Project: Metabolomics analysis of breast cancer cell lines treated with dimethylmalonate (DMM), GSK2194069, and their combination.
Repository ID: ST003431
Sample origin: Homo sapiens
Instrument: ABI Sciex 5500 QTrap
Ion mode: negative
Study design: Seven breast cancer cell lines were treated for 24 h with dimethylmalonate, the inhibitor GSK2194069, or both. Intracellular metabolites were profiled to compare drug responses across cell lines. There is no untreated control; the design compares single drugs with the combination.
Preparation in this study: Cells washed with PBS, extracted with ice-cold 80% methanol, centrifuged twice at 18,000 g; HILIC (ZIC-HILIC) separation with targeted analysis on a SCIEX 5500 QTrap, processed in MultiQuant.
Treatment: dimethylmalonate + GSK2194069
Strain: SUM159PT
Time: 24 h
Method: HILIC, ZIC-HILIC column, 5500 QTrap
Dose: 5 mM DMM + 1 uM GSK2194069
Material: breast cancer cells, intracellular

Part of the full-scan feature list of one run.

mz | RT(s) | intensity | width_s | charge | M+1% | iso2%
78.960 | 402 | 2.0e3 | 8 | - | - | -
115.004 | 403 | 1.3e5 | 7 | - | - | -
78.960 | 405 | 2.8e3 | 8 | - | - | -
78.960 | 407 | 2.8e3 | 5 | - | - | -
74.007 | 407 | 2.5e3 | 8 | - | - | -
78.960 | 410 | 2.0e3 | 6 | - | - | -
73.033 | 413 | 4.9e5 | 14 | - | - | -
99.009 | 413 | 6.5e4 | 11 | - | - | -
78.960 | 415 | 1.2e3 | 5 | - | - | -
78.960 | 427 | 1.5e3 | 7 | - | - | -
79.957 | 433 | 9.7e4 | 5 | - | - | -
115.004 | 434 | 7.2e4 | 5 | - | - | -
120.012 | 434 | 2.0e4 | 15 | - | - | -
74.007 | 434 | 6.0e3 | 16 | - | - | -
78.960 | 434 | 2.1e3 | 5 | - | - | -
120.012 | 436 | 1.9e4 | 8 | - | - | -
78.960 | 436 | 1.2e3 | 8 | - | - | -
408.011 | 436 | 6.1e2 | 6 | - | - | -
115.004 | 437 | 2.6e5 | 4 | - | - | -
78.960 | 440 | 2.0e3 | 5 | - | - | -
78.960 | 444 | 1.8e3 | 7 | - | - | -
115.004 | 449 | 2.8e6 | 13 | - | - | -
71.014 | 449 | 1.0e6 | 13 | - | - | -
71.014 | 449 | 2.5e5 | 13 | - | - | -
408.011 | 454 | 6.1e2 | 8 | - | - | -
78.960 | 457 | 1.2e3 | 23 | - | - | -
78.960 | 465 | 1.3e3 | 8 | - | - | -
408.011 | 467 | 3.3e3 | 8 | - | - | -
120.012 | 469 | 2.2e3 | 10 | - | - | -
408.011 | 477 | 6.0e4 | 12 | - | - | -
426.020 | 478 | 3.5e4 | 12 | - | - | -
78.960 | 490 | 1.2e3 | 12 | - | - | -
426.020 | 515 | 2.9e2 | 10 | - | - | -
111.009 | 528 | 3.3e6 | 30 | - | - | -
78.960 | 529 | 9.7e2 | 18 | - | - | -
426.020 | 529 | 2.5e2 | 6 | - | - | -
78.960 | 537 | 1.3e3 | 6 | - | - | -
78.960 | 548 | 1.5e3 | 6 | - | - | -
173.009 | 549 | 3.4e5 | 39 | - | - | -
131.083 | 777 | 5.7e5 | 21 | - | - | -
156.078 | 777 | 3.5e4 | 20 | - | - | -
